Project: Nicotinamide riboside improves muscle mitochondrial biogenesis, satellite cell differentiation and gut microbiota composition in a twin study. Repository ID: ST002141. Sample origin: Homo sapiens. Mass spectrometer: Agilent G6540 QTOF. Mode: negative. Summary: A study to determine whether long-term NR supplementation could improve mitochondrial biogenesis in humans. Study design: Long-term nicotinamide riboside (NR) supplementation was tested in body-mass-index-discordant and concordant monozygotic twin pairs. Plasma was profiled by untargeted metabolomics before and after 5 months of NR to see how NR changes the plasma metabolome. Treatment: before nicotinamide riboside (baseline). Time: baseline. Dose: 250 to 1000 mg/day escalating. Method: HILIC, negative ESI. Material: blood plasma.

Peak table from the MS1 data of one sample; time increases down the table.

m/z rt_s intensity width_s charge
294.985 390 9.6e2 13 -
346.993 390 9.5e2 14 -
866.109 390 9.4e2 2 -
542.080 390 9.3e2 2 -
563.000 390 8.3e2 13 -
516.993 391 1.2e3 24 -
226.995 391 1.2e3 20 -
586.998 391 8.7e2 10 -
350.993 392 1.1e3 70 -
416.996 392 1.1e3 26 -
506.995 392 9.4e2 48 -
474.993 392 8.5e2 26 -
308.999 392 1.2e3 16 -
315.040 392 9.0e2 9 -
442.994 394 1.1e3 15 -
406.995 394 1.0e3 10 -
468.995 394 8.4e2 17 -
188.982 394 8.6e2 24 -
567.002 394 8.3e2 4 -
392.988 394 8.2e2 5 -
551.005 395 1.0e3 5 -
464.996 395 8.9e2 4 -
450.990 395 8.7e2 10 -
424.989 395 8.4e2 7 -
312.996 395 8.6e2 4 -
530.997 395 8.6e2 12 -
504.999 395 8.4e2 10 -
380.996 396 1.1e3 9 -
470.996 397 9.4e2 51 -
338.994 397 9.2e2 15 -
452.995 397 8.7e2 22 -
294.991 397 8.4e2 7 -
502.997 397 8.3e2 24 -
382.994 398 9.8e2 11 -
532.996 398 9.3e2 24 -
400.994 398 8.8e2 15 -
487.000 398 8.6e2 13 -
546.997 398 8.5e2 17 -
466.997 398 8.4e2 29 -
488.989 398 8.2e2 8 -
374.987 398 1.2e3 3 -
522.993 398 9.1e2 4 -
497.000 398 9.0e2 18 -
626.992 398 8.7e2 6 -
250.997 399 1.0e3 5 -
574.999 399 9.6e2 21 -
438.999 399 9.5e2 10 -
368.989 400 9.3e2 17 -
597.003 400 9.1e2 6 -
384.993 400 9.1e2 9 -
572.994 400 8.3e2 15 -
423.005 401 9.9e2 6 -
389.000 401 9.8e2 8 -
354.991 401 9.0e2 6 -
634.999 401 8.6e2 48 -
318.986 401 1.0e3 4 -
500.995 401 1.0e3 43 -
609.006 401 8.9e2 4 -
454.996 402 1.1e3 27 -
506.992 402 8.9e2 10 -
637.000 402 8.3e2 41 -
432.993 403 1.0e3 15 -
324.993 403 9.0e2 12 -
484.996 403 8.9e2 12 -
424.982 403 8.7e2 4 -
418.996 403 8.3e2 4 -
480.997 403 8.9e2 15 -
694.998 403 8.7e2 9 -
328.994 403 8.7e2 11 -
537.002 403 8.4e2 18 -
336.993 404 9.2e2 11 -
458.996 404 8.4e2 20 -
488.995 405 9.5e2 19 -
322.996 405 8.2e2 10 -
300.993 405 1.0e3 23 -
274.994 405 9.2e2 7 -
517.002 405 9.1e2 8 -
534.995 405 8.6e2 29 -
458.991 405 8.5e2 29 -
526.999 405 8.5e2 15 -
474.991 406 1.2e3 9 -
594.998 406 1.0e3 32 -
420.995 406 9.1e2 38 -
569.004 406 8.7e2 19 -
544.995 406 8.5e2 8 -
228.993 406 1.2e3 13 -
294.987 406 1.1e3 14 -
523.000 406 9.5e2 37 -
118.993 406 8.7e2 14 -
244.986 407 1.2e3 10 -
436.991 407 8.9e2 4 -
590.997 407 8.5e2 9 -
554.994 408 1.0e3 6 -
302.990 408 9.0e2 20 -
715.003 408 8.8e2 26 -
508.994 409 9.3e2 21 -
464.997 409 9.3e2 28 -
564.995 409 8.3e2 29 -
276.993 409 1.3e3 32 -
356.996 409 1.2e3 7 -
418.994 409 1.0e3 16 -
380.998 409 8.7e2 24 -
433.000 409 8.3e2 6 -
394.992 410 9.8e2 38 -
581.009 410 9.7e2 5 -
759.005 410 8.4e2 45 -
366.994 411 1.3e3 8 -
353.006 411 1.2e3 5 -
502.993 411 9.5e2 5 -
400.991 411 1.0e3 8 -
318.987 411 9.4e2 6 -
378.996 411 8.7e2 21 -
434.999 412 1.0e3 17 -
504.998 412 8.8e2 19 -
408.993 412 1.2e3 38 -
598.999 412 9.9e2 17 -
623.002 412 9.6e2 17 -
372.995 412 9.3e2 25 -
322.991 413 1.0e3 22 -
560.997 413 9.4e2 7 -
806.998 413 8.6e2 4 -
507.000 413 8.6e2 9 -
719.004 413 8.2e2 36 -
520.997 414 9.1e2 21 -
452.991 414 9.0e2 7 -
312.993 414 9.0e2 4 -
280.985 414 8.6e2 10 -
432.994 414 9.2e2 26 -
353.000 414 8.7e2 6 -
370.995 414 8.6e2 10 -
306.998 415 1.1e3 18 -
572.999 415 1.0e3 15 -
218.989 415 9.8e2 24 -
655.000 415 8.6e2 39 -
326.991 416 1.3e3 64 -
362.987 416 8.4e2 6 -
304.993 416 8.3e2 5 -
533.010 416 9.6e2 6 -
242.989 416 9.1e2 19 -
596.998 416 9.0e2 13 -
450.997 416 8.6e2 8 -
316.993 417 8.4e2 7 -
468.998 417 1.0e3 5 -
502.997 418 1.2e3 17 -
368.990 418 8.9e2 7 -
524.992 418 8.7e2 17 -
584.996 418 8.5e2 35 -
517.003 419 8.9e2 7 -
336.992 419 8.8e2 5 -
244.987 419 1.2e3 12 -
472.995 419 1.2e3 10 -
324.993 419 1.1e3 9 -
400.993 419 9.8e2 15 -
496.999 419 9.7e2 7 -
418.992 419 9.1e2 18 -
386.992 419 8.7e2 44 -
424.984 419 8.7e2 13 -
292.989 420 9.7e2 7 -
472.999 420 9.5e2 12 -
334.995 420 9.7e2 23 -
258.997 420 8.5e2 5 -
506.995 420 8.2e2 20 -
519.000 421 8.2e2 37 -
226.994 422 9.8e2 20 -
542.996 422 8.3e2 15 -
406.996 422 1.0e3 9 -
450.989 422 8.4e2 16 -
581.002 423 1.0e3 8 -
456.992 423 9.6e2 16 -
560.997 423 9.0e2 5 -
416.997 423 9.0e2 9 -
390.994 423 9.8e2 6 -
532.997 423 9.1e2 10 -
551.001 423 8.3e2 17 -
453.001 424 1.2e3 9 -
438.996 424 1.1e3 14 -
309.000 424 1.0e3 6 -
597.000 424 8.3e2 10 -
430.993 425 8.5e2 9 -
512.997 425 9.5e2 23 -
470.999 425 8.3e2 18 -
490.995 426 9.4e2 34 -
494.993 426 8.6e2 21 -
340.999 427 1.1e3 39 -
324.991 427 1.0e3 10 -
378.999 427 9.7e2 9 -
462.995 427 9.3e2 16 -
450.996 427 9.0e2 28 -
402.994 427 8.4e2 13 -
262.994 428 8.6e2 39 -
268.987 428 1.1e3 76 -
362.990 428 9.3e2 9 -
559.003 428 8.7e2 6 -
408.987 428 8.6e2 5 -
370.997 428 8.5e2 9 -
376.993 429 8.4e2 15 -
368.993 429 8.3e2 17 -
388.997 430 1.1e3 28 -
406.995 430 9.6e2 45 -
588.995 430 8.5e2 9 -
673.000 430 8.3e2 17 -
452.995 430 8.3e2 3 -
342.985 430 8.4e2 5 -
701.008 430 8.4e2 15 -
516.996 431 9.1e2 48 -
550.997 431 8.7e2 7 -
308.997 431 1.1e3 14 -
584.997 431 9.0e2 38 -
292.987 431 8.5e2 12 -
356.990 432 1.0e3 6 -
353.001 433 9.9e2 3 -
294.985 433 1.3e3 13 -
420.995 433 9.3e2 5 -
434.994 433 9.1e2 15 -
502.991 434 8.9e2 25 -
458.995 434 1.1e3 7 -
488.998 434 1.0e3 21 -
344.996 434 9.8e2 9 -
322.995 434 8.7e2 8 -
508.997 434 8.5e2 10 -
244.986 435 1.1e3 3 -
316.990 435 1.1e3 11 -
294.989 435 9.3e2 7 -
480.997 435 8.5e2 33 -
290.990 435 8.3e2 7 -
536.995 436 1.0e3 11 -
342.994 436 9.3e2 7 -
352.993 436 9.1e2 4 -
766.999 436 8.4e2 4 -
544.998 436 8.9e2 8 -
418.994 436 8.8e2 17 -
528.991 436 8.5e2 2 -
513.007 436 8.4e2 7 -
650.994 436 8.3e2 10 -
318.983 437 1.0e3 9 -
422.998 438 9.0e2 5 -
492.993 438 8.4e2 10 -
472.996 438 9.6e2 25 -
537.001 438 8.3e2 16 -
348.994 438 8.2e2 16 -
314.992 439 1.1e3 24 -
334.993 439 9.5e2 28 -
520.999 439 8.9e2 11 -
296.996 439 8.8e2 31 -
400.994 439 8.5e2 12 -
320.999 439 8.4e2 9 -
505.000 440 1.0e3 12 -
550.999 440 9.5e2 15 -
390.999 441 1.1e3 26 -
514.999 441 9.1e2 38 -
276.993 441 1.2e3 17 -
422.992 441 1.2e3 4 -
654.996 441 1.0e3 7 -
697.005 441 9.0e2 12 -
534.992 442 1.0e3 13 -
482.997 442 8.7e2 7 -
552.992 442 8.6e2 9 -
456.997 442 8.9e2 9 -
358.994 442 8.5e2 4 -
230.987 443 1.2e3 5 -
324.992 443 1.0e3 19 -
294.984 443 8.8e2 5 -
562.998 443 8.7e2 30 -
498.999 443 8.5e2 11 -
244.988 444 1.2e3 15 -
403.001 444 8.8e2 4 -
579.000 444 8.2e2 9 -
308.998 444 1.0e3 9 -
687.006 444 9.8e2 4 -
566.998 444 9.2e2 18 -
294.989 445 1.0e3 10 -
583.002 445 9.4e2 4 -
341.001 445 9.2e2 13 -
252.993 445 9.0e2 6 -
438.995 445 1.0e3 15 -
456.993 445 9.0e2 13 -
501.000 445 8.5e2 4 -
655.003 446 9.6e2 10 -
648.999 446 8.8e2 12 -
302.990 446 8.7e2 24 -
593.000 446 8.5e2 6 -
604.998 446 8.3e2 20 -
400.997 447 9.8e2 12 -
488.994 447 8.9e2 11 -
599.001 447 8.2e2 24 -
338.993 448 1.1e3 10 -
370.997 448 9.8e2 4 -
344.994 448 9.4e2 10 -
482.996 448 8.5e2 4 -
322.992 449 1.1e3 9 -
300.995 449 8.9e2 11 -
538.995 449 8.9e2 11 -
435.000 449 8.8e2 18 -
528.998 449 8.7e2 22 -
374.991 449 1.2e3 84 -
294.984 449 8.9e2 11 -
500.993 449 8.4e2 7 -
518.995 450 9.2e2 7 -
346.994 450 9.1e2 35 -
468.989 450 8.8e2 7 -
547.001 450 8.3e2 6 -
530.994 451 1.0e3 10 -
453.002 451 9.4e2 4 -
468.996 451 8.8e2 24 -
534.995 451 8.4e2 7 -
420.994 451 8.3e2 10 -
434.994 452 8.2e2 31 -
396.994 452 8.7e2 26 -
246.960 453 1.0e3 4 -
272.960 453 1.2e3 3 -
484.993 455 1.0e3 7 -
391.002 456 1.1e3 16 -
400.990 457 8.4e2 13 -
408.994 458 1.3e3 32 -
632.987 458 9.1e2 10 -
338.992 458 9.0e2 16 -
794.998 458 8.3e2 28 -
350.994 459 1.1e3 9 -
697.008 459 1.0e3 9 -
416.997 459 9.7e2 32 -
716.998 459 8.3e2 10 -
352.996 460 8.4e2 10 -
695.007 460 1.1e3 5 -
386.990 460 9.6e2 13 -
367.001 461 9.0e2 8 -
619.001 461 8.9e2 31 -
324.996 461 8.3e2 10 -
560.998 461 8.3e2 13 -
732.993 463 8.7e2 5 -
553.002 463 8.6e2 9 -
344.993 463 8.2e2 15 -
421.001 464 1.0e3 7 -
604.999 464 8.6e2 9 -
341.004 464 9.7e2 15 -
490.994 464 8.4e2 21 -
390.999 465 1.2e3 13 -
522.999 465 9.5e2 13 -
276.992 466 1.2e3 48 -
432.995 466 9.9e2 13 -
616.997 466 9.3e2 20 -
666.998 466 9.2e2 23 -
470.996 466 8.9e2 25 -
546.999 466 8.6e2 21 -
388.996 466 8.3e2 18 -
424.990 466 1.1e3 14 -
472.998 466 1.0e3 21 -
508.993 466 9.3e2 19 -
583.002 466 8.9e2 10 -
384.994 467 9.3e2 13 -
306.998 467 8.5e2 15 -
502.996 467 8.7e2 6 -
346.991 467 8.5e2 4 -
226.994 469 9.2e2 7 -
396.992 469 8.9e2 12 -
440.996 469 1.1e3 68 -
368.991 469 1.1e3 16 -
466.995 470 9.0e2 42 -
297.000 470 8.3e2 7 -
500.998 471 1.0e3 15 -
294.984 471 9.7e2 12 -
450.992 471 9.2e2 6 -
326.992 472 1.1e3 35 -
456.998 472 9.4e2 8 -
452.996 472 9.0e2 13 -
394.992 472 1.0e3 15 -
565.005 472 9.8e2 9 -
526.998 472 9.5e2 17 -
549.003 472 9.2e2 8 -
346.996 472 8.7e2 13 -
620.998 472 8.6e2 15 -
356.995 473 1.2e3 39 -
436.986 473 8.7e2 7 -
358.995 474 1.1e3 51 -
456.808 474 8.8e2 4 -
378.999 475 8.5e2 6 -
452.987 475 8.4e2 5 -
440.995 475 9.7e2 22 -
318.986 476 1.0e3 20 -
588.997 476 8.4e2 15 -
372.991 477 1.2e3 8 -
432.993 477 1.1e3 11 -
276.995 477 9.9e2 9 -
314.989 477 9.1e2 7 -
555.002 478 1.2e3 14 -
376.990 478 1.2e3 17 -
434.992 478 1.1e3 13 -
500.989 478 9.9e2 15 -
456.993 478 9.9e2 12 -
518.993 478 8.8e2 25 -
314.992 479 1.1e3 21 -
537.001 479 9.9e2 17 -
350.992 479 9.2e2 15 -
480.995 480 8.6e2 8 -
384.997 480 8.4e2 10 -
681.000 480 8.5e2 9 -
396.993 481 9.8e2 24 -
400.996 481 8.7e2 20 -
472.992 482 1.2e3 5 -
508.995 482 8.7e2 7 -
474.995 482 8.3e2 28 -
